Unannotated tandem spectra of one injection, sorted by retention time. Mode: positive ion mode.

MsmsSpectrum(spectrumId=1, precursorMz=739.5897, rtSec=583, ions=[(737.070, 100), (736.566, 88), (737.571, 59), (738.071, 19), (735.997, 13), (736.991, 10), (173.152, 10), (231.195, 9), (736.501, 8), (737.248, 8), (728.059, 8), (735.497, 7), (737.500, 5), (255.231, 5), (312.749, 5), (197.927, 5), (450.383, 5), (466.357, 5), (738.006, 5), (115.113, 5), (401.959, 5), (728.951, 5), (279.235, 4), (714.540, 4), (715.029, 4), (736.264, 4), (293.894, 4), (356.788, 4), (488.928, 4), (489.817, 4), (547.664, 4), (560.459, 4), (737.755, 4)])

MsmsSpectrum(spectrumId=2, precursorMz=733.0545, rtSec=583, ions=[(729.013, 100), (729.513, 59), (730.061, 55), (117.090, 54), (728.505, 50), (231.199, 39), (173.152, 36), (115.113, 27), (730.014, 27), (731.521, 27), (730.538, 26), (728.559, 25), (300.795, 23), (376.834, 21), (728.063, 21), (729.616, 21), (731.077, 21), (347.276, 20), (355.070, 20), (699.005, 20), (727.115, 20), (331.227, 19), (649.465, 19), (730.886, 19)])

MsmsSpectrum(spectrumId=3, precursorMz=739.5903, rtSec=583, ions=[(736.567, 100), (737.071, 99), (737.569, 49), (736.495, 18), (738.070, 16), (115.112, 11), (117.091, 11), (173.153, 11), (735.988, 9), (369.792, 7), (735.492, 6), (737.387, 6), (714.543, 5), (728.027, 5), (175.131, 5), (327.762, 4), (347.276, 4), (736.182, 4), (174.162, 4), (251.183, 4), (356.799, 4), (428.841, 4), (116.113, 4), (701.942, 4), (735.743, 4), (737.191, 4), (737.434, 4), (234.179, 3), (382.396, 3), (141.111, 3), (686.801, 3), (736.130, 3), (736.436, 3), (737.489, 3)])

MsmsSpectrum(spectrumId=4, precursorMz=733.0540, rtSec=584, ions=[(729.008, 100), (729.513, 46), (115.112, 20), (730.038, 19), (117.090, 18), (728.518, 17), (173.155, 15), (724.505, 14), (730.528, 14), (116.113, 13), (728.060, 12), (728.558, 12), (108.084, 11), (337.111, 11), (231.199, 10), (728.354, 10), (263.231, 9), (297.274, 9), (639.507, 9), (233.178, 8), (379.916, 8), (408.105, 8), (531.826, 8), (728.886, 8), (695.427, 8)])

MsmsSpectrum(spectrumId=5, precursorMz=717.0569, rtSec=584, ions=[(714.540, 100), (714.038, 92), (173.153, 57), (715.044, 52), (231.196, 41), (269.719, 29), (117.091, 26), (298.740, 25), (715.546, 21), (115.111, 20), (233.175, 16), (301.221, 15), (289.238, 13), (243.176, 12), (356.779, 11), (174.155, 10), (272.201, 9), (472.861, 8), (270.223, 8), (309.223, 8), (330.241, 8), (177.090, 7), (405.321, 7), (175.133, 7), (366.295, 7), (371.231, 7), (386.310, 7), (357.283, 7), (423.831, 7), (118.091, 7), (347.277, 7), (385.795, 7), (299.247, 6), (359.259, 6), (463.365, 6), (368.270, 6)])

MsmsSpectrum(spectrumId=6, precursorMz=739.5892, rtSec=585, ions=[(736.571, 100), (737.070, 99), (737.571, 55), (738.067, 32), (736.005, 15), (728.559, 11), (173.153, 11), (737.002, 11), (736.498, 9), (115.112, 9), (714.039, 6), (735.496, 6), (312.756, 5), (717.020, 5), (679.455, 4), (108.084, 4), (174.168, 4), (347.299, 4), (231.198, 4), (736.772, 4), (117.090, 4), (174.150, 4), (301.220, 4), (311.229, 4), (184.886, 4), (371.234, 4), (585.947, 4), (728.054, 4), (730.052, 4), (115.073, 4), (173.120, 4), (226.949, 4), (289.233, 4), (328.919, 4), (466.860, 4), (737.442, 4)])

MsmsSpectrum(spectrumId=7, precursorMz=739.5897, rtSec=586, ions=[(737.069, 100), (736.568, 77), (737.573, 40), (738.070, 13), (736.993, 9), (117.091, 8), (173.153, 8), (736.489, 7), (231.191, 7), (714.543, 6), (735.501, 6), (735.996, 5), (737.992, 4), (728.053, 4), (736.793, 4), (175.138, 4), (429.286, 4), (737.504, 4), (736.753, 3), (111.121, 3), (428.821, 3), (233.170, 3), (714.046, 3), (304.225, 3), (323.295, 3), (715.535, 3), (334.833, 3), (342.270, 3), (728.552, 3), (98.916, 2), (332.745, 2), (349.254, 2), (736.420, 2), (453.888, 2), (515.900, 2)])

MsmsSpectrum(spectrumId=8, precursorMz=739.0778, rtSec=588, ions=[(736.568, 100), (737.068, 83), (737.573, 58), (735.998, 33), (173.154, 21), (736.497, 16), (735.492, 11), (737.001, 10), (117.092, 9), (396.905, 8), (369.258, 7), (730.444, 7), (115.114, 6), (214.151, 6), (296.911, 6), (431.299, 6), (668.461, 6), (298.737, 6), (327.899, 6), (728.559, 6), (731.960, 6), (728.046, 5), (256.957, 5), (290.235, 5), (619.892, 5), (107.962, 5), (121.966, 5), (123.939, 5), (269.710, 5), (331.209, 5), (505.343, 5), (534.875, 5), (669.685, 5), (729.056, 5), (734.334, 5), (337.100, 5)])

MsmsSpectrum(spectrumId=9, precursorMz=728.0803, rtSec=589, ions=[(725.031, 100), (725.534, 90), (726.034, 42), (726.535, 16), (724.059, 5), (115.111, 4), (173.154, 4), (717.022, 3), (716.508, 3), (724.559, 3)])

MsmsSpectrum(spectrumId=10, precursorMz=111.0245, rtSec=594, ions=[(102.010, 100), (98.957, 79), (101.010, 69), (98.012, 55), (100.012, 45)])

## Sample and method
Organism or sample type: Homo sapiens
Acquired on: maXis
Preparation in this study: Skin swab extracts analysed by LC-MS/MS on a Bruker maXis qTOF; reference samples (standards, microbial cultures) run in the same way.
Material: skin swab
Study: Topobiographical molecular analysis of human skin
